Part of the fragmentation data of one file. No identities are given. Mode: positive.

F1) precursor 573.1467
strong (>30%): 184.0741
weak (<5%): 57.0707 89.0604 102.1284 185.0774

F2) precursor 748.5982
strong (>30%): 184.0741
weak (<5%): 57.0707 89.0604 102.1283 185.0777 665.4491 707.1771 709.4776

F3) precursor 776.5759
strong (>30%): 707.1771 753.5029 760.5845
medium (5-30%): 71.0862 85.1020 86.0972 90.9772 146.9832 357.1490 401.2906 445.3176 489.3439 533.3701 577.3962 621.4235 625.5123 665.4491 709.4776 723.4901 732.5565 749.5099 768.5864

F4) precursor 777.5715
strong (>30%): 707.1771 760.5845
medium (5-30%): 59.0605 73.0475 83.0859 90.9772 146.9832 357.1490 599.4930 625.3975 669.4243 713.4488 723.4901 732.5565 749.5099 754.5250
weak (<5%): 81.0704 158.9650 361.2758 575.5038 577.5182 597.4818

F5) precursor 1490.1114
strong (>30%): 184.0742
weak (<5%): 185.0777 758.5709 760.5847 780.5558 782.5699 786.6022 810.5994

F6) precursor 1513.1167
strong (>30%): 184.0742
weak (<5%): 185.0777 707.1774 754.5257 758.5709 760.5847 780.5558 782.5699 786.6022 808.5872

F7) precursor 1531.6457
strong (>30%): 184.0742
weak (<5%): 185.0777 707.1774 758.5709 760.5847 780.5558 782.5699 786.6022 808.5872 1520.1683

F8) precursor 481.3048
strong (>30%): 71.0862 401.2906 445.3175
medium (5-30%): 58.0668 81.0703 95.0867 109.1022 164.0096 387.2909 390.2792 476.3009
weak (<5%): 55.0552 67.0552 93.0711 111.1185 117.0910 121.0665 135.0819 147.1176 161.1337 165.0918 311.2625

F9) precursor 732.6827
strong (>30%): 184.0742
weak (<5%): 57.0707 89.0603 102.1284 185.0777 665.4488 707.1774 709.4773

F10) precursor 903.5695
strong (>30%): 102.1284
medium (5-30%): 69.0705 71.0862 157.0846 357.1492 401.2906 445.3175 498.3149 533.3701 542.3416 564.3539 586.3671 621.4240 665.4488 669.4256 753.5029 797.5319 841.5563
weak (<5%): 103.1318 542.8413 578.4003 713.4511

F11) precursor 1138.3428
strong (>30%): 184.0742
weak (<5%): 185.0777 707.1769 754.5256 758.5721 760.5847 780.5557 782.5704 786.6024 808.5864 810.5994

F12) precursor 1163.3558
strong (>30%): 184.0742
weak (<5%): 185.0776 707.1765 754.5264 758.5721 760.5857 780.5560 782.5713 786.6022 808.5866 810.5997

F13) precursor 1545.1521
strong (>30%): 184.0742
weak (<5%): 185.0776 707.1765 754.5264 758.5721 760.5857 780.5560 782.5713 786.6022 808.5866 810.5997 1520.1678

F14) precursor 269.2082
strong (>30%): 184.0742
weak (<5%): 57.0707 89.0605 102.1284 185.0777

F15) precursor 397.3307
strong (>30%): 184.0742
weak (<5%): 57.0707 89.0605 102.1284 185.0776

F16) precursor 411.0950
strong (>30%): 184.0742
weak (<5%): 89.0605 185.0776

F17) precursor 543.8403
strong (>30%): 184.0742
weak (<5%): 57.0707 89.0605 185.0777

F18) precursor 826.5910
strong (>30%): 184.0742
weak (<5%): 57.0707 102.1284 185.0777 621.4235 665.4490 709.4771 753.5027 758.5721 760.5847 780.5557 782.5704 786.6024 808.5864 810.5994

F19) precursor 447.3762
strong (>30%): 102.1284
medium (5-30%): 69.0706 71.0862 83.0857 85.1020 89.0604 157.0845 371.1639 401.2908 445.3166
weak (<5%): 58.0670 74.0971 103.1317 355.0719

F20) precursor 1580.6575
strong (>30%): 184.0742
weak (<5%): 185.0774 707.1768 758.5711 760.5861 780.5555 782.5702 786.6003 808.5861 810.5993 1520.1697

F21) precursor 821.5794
strong (>30%): 185.0774 707.1768 758.5711 760.5861 780.5555 782.5702 786.6003 808.5861 810.5993
medium (5-30%): 86.0972 90.9772 146.9828 357.1491 425.2901 599.4908 605.5498 625.5123 669.4262 723.4907 732.5566 754.5231 768.5862

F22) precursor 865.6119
strong (>30%): 102.1283 707.1768
medium (5-30%): 59.0601 69.0706 73.0476 83.0858 90.9772 401.2903 425.2901 445.3172 489.3442 498.3142 520.3282 542.3404 564.3545 622.4270 625.3979 625.5123 669.4262 754.5231 797.5305 841.5569

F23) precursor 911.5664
strong (>30%): 184.0742
weak (<5%): 57.0706 89.0604 102.1283 185.0774 621.4241 665.4491 707.1768 709.4760 753.5020 758.5711 760.5861 780.5555 782.5702 786.6003 808.5861 810.5993 877.7279 903.7438

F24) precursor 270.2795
strong (>30%): 184.0741
weak (<5%): 185.0776

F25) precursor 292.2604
strong (>30%): 184.0741
weak (<5%): 185.0776

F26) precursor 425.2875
strong (>30%): 184.0741
weak (<5%): 185.0776

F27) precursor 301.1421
strong (>30%): 184.0741
weak (<5%): 89.0604 185.0775

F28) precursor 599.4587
strong (>30%): 85.1019 146.9829 425.2900
medium (5-30%): 81.0321 95.0864 109.1020 164.0099 195.0045 353.2668 361.2754 385.2745 387.2899 390.2773 536.6144 549.4880 571.4655 575.5050 577.5167 597.4836
weak (<5%): 121.1013 340.2948 341.0193

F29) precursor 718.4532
strong (>30%): 184.0741
medium (5-30%): 102.1284
weak (<5%): 57.0707 89.0604 185.0775 533.3701 577.3970 621.4222 665.4494 707.1765 709.4769

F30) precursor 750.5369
strong (>30%): 184.0741
weak (<5%): 89.0605 185.0773

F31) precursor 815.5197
strong (>30%): 184.0741
medium (5-30%): 102.1284
weak (<5%): 57.0707 89.0605 185.0773 533.3705 577.3973 621.4224 665.4485 707.1767 709.4771 753.5025 758.5695 760.5857 780.5558 782.5705 786.6017 808.5864

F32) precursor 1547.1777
strong (>30%): 184.0741
weak (<5%): 185.0773 707.1763 754.5234 758.5703 760.5850 780.5550 782.5697 786.6017 808.5861 810.5995 1520.1685

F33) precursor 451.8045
strong (>30%): 184.0741
weak (<5%): 185.0773

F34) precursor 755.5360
strong (>30%): 184.0741
weak (<5%): 185.0773 707.1763

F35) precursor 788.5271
strong (>30%): 184.0741
medium (5-30%): 102.1284
weak (<5%): 57.0707 89.0604 185.0773 533.3702 577.3967 621.4232 665.4497 707.1763 709.4766 753.5022 758.5703 760.5850 780.5550 782.5697 786.6017

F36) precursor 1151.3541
strong (>30%): 102.1284 782.5703 808.5861
medium (5-30%): 83.0859 90.9772 146.9828 357.1487 625.5116 723.4919 732.5556 749.5072 754.5218 768.5872 797.5315 841.5563 995.6218 1039.6478 1083.6750 1127.6982
weak (<5%): 599.4932 669.4261 885.5840

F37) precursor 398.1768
strong (>30%): 184.0742
medium (5-30%): 102.1284
weak (<5%): 57.0706 89.0604 185.0773

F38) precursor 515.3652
strong (>30%): 184.0741
medium (5-30%): 102.1284
weak (<5%): 57.0707 89.0605 185.0774

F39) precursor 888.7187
strong (>30%): 184.0742
medium (5-30%): 102.1284
weak (<5%): 57.0706 89.0604 185.0773 533.3703 577.3971 621.4237 665.4492 709.4769 753.5031 758.5699 760.5854 780.5558 782.5704 786.6024 808.5857 877.7277

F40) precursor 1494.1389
strong (>30%): 760.5848 780.5558 782.5701 786.6013 808.5861
medium (5-30%): 59.0600 86.0970 90.9774 146.9829 357.1492 520.3271 542.3412 564.3535 599.4932 707.1768 723.4898 732.5561 754.5229 759.5754 768.5856 885.5845 929.2339

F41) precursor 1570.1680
strong (>30%): 184.0741
weak (<5%): 185.0773 533.3703 577.3969 621.4236 665.4492 707.1768 709.4769 753.5035 758.5703 760.5848 780.5558 782.5701 786.6013 808.5861 1520.1672

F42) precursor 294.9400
strong (>30%): 59.0600 73.0475 90.9774 146.9829 158.9649
medium (5-30%): 97.1022 164.0098 184.1400
weak (<5%): 93.0705 107.0860 111.1185 119.0873 123.1169 135.1170 147.1177 161.1337

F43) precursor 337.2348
strong (>30%): 158.9650 187.0379
medium (5-30%): 147.1178

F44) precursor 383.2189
strong (>30%): 184.0741
weak (<5%): 185.0774

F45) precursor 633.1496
strong (>30%): 184.0741
weak (<5%): 185.0774

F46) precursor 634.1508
strong (>30%): 184.0741
weak (<5%): 185.0774

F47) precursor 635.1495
strong (>30%): 69.0704 116.0538 158.9650 172.1167 633.1578
medium (5-30%): 97.1021 147.1178 164.0096 187.0379 283.2639 390.2783 536.6146 601.5088 630.3919
weak (<5%): 107.0853 123.1164 135.1167 386.2775 453.3356 540.5376 541.1268 623.4931

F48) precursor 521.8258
strong (>30%): 184.0741
medium (5-30%): 102.1283
weak (<5%): 57.0707 89.0604 185.0776

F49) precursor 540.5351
strong (>30%): 90.9774 116.0534 172.1167
medium (5-30%): 97.1017 104.1075 164.0095 187.0379 283.2648 340.2950 386.2782 390.2758 536.6123 540.5359
weak (<5%): 57.0345 87.0997 123.1184 135.0815 147.1178 165.0910 256.2660 362.2796 453.3359

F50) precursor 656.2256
strong (>30%): 185.0776
medium (5-30%): 69.0704 90.9774 116.0536 158.9652 172.1165 357.1495 542.8423 564.3539 577.3962 633.1574
weak (<5%): 81.0704 97.1019 104.1077 164.0095 187.0380 520.8286 571.4654 577.5176 600.4954 606.5552 651.5366

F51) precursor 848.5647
strong (>30%): 102.1284
medium (5-30%): 59.0599 71.0862 85.1019 89.0605 133.0868 157.0844 371.1642 401.2907 445.3173 489.3439 533.3694 577.3964 621.4235 665.4489 685.4384 709.4765 753.5025 797.5301 841.5571
weak (<5%): 69.0705 83.0860

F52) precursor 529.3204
strong (>30%): 59.0601 69.0707 71.0863 83.0627 85.1019 89.0605 90.9774 116.0534 133.0869 172.1168 357.1492 401.2905 445.3172 489.3431
medium (5-30%): 158.9650 498.3153

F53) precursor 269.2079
strong (>30%): 57.0707 102.1283
medium (5-30%): 59.0599 71.0862 90.9772 116.0536 157.0846 172.1169
weak (<5%): 58.0671 69.0706 83.0861 104.1076 158.9651 164.0098 187.0378

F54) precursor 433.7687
strong (>30%): 74.0976 103.1319 372.1676
medium (5-30%): 147.1170 177.1134 221.0863 311.2943 340.2943 358.1514
weak (<5%): 55.0549 123.1177 147.0681 167.0728 173.1164 357.0700

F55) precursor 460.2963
strong (>30%): 184.0742
weak (<5%): 89.0604 185.0775

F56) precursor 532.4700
strong (>30%): 520.3279
medium (5-30%): 187.0376 256.2641
weak (<5%): 167.0738 453.3368

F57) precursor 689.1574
strong (>30%): 184.0741
medium (5-30%): 102.1283
weak (<5%): 57.0707 89.0604 185.0775 489.3432 533.3698 577.3971 621.4237 665.4489

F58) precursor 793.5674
strong (>30%): 665.4488 709.4765 753.5025 760.5843 780.5547 782.5706 786.6000
medium (5-30%): 71.0863 85.1020 90.9772 146.9832 357.1490 520.3279 533.3700 564.3530 577.3967 599.4943 621.4231 723.4899 732.5541 759.5756 768.5886

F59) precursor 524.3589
strong (>30%): 184.0742
weak (<5%): 185.0775

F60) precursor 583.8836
strong (>30%): 184.0742
medium (5-30%): 102.1284
weak (<5%): 89.0604 185.0775 489.3435 533.3701 577.3961

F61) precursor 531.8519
strong (>30%): 172.1166
medium (5-30%): 60.0554 121.1008 123.1173 165.0920 256.2636 358.1527 402.2950 476.2994 521.3323
weak (<5%): 57.0344 72.0832 111.1177 118.0497 135.0808 195.0035 262.2534 313.2702 369.3526 389.3016 476.8008 478.3291

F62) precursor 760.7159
strong (>30%): 102.1283
medium (5-30%): 59.0598 71.0863 85.1019 116.0535 157.0844 357.1492 371.1645 401.2908 445.3173 489.3434 533.3706 577.3976 621.4241 665.4487 685.4384 709.4767 753.5028
weak (<5%): 69.0706 83.0859 103.1317 172.1166

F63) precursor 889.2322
strong (>30%): 184.0741
medium (5-30%): 102.1283
weak (<5%): 89.0604 185.0775 371.1645 489.3434 533.3706 577.3976 621.4241 665.4487 709.4767 753.5028 758.5693 760.5842 780.5551 782.5697 786.6010 797.5306 877.7287
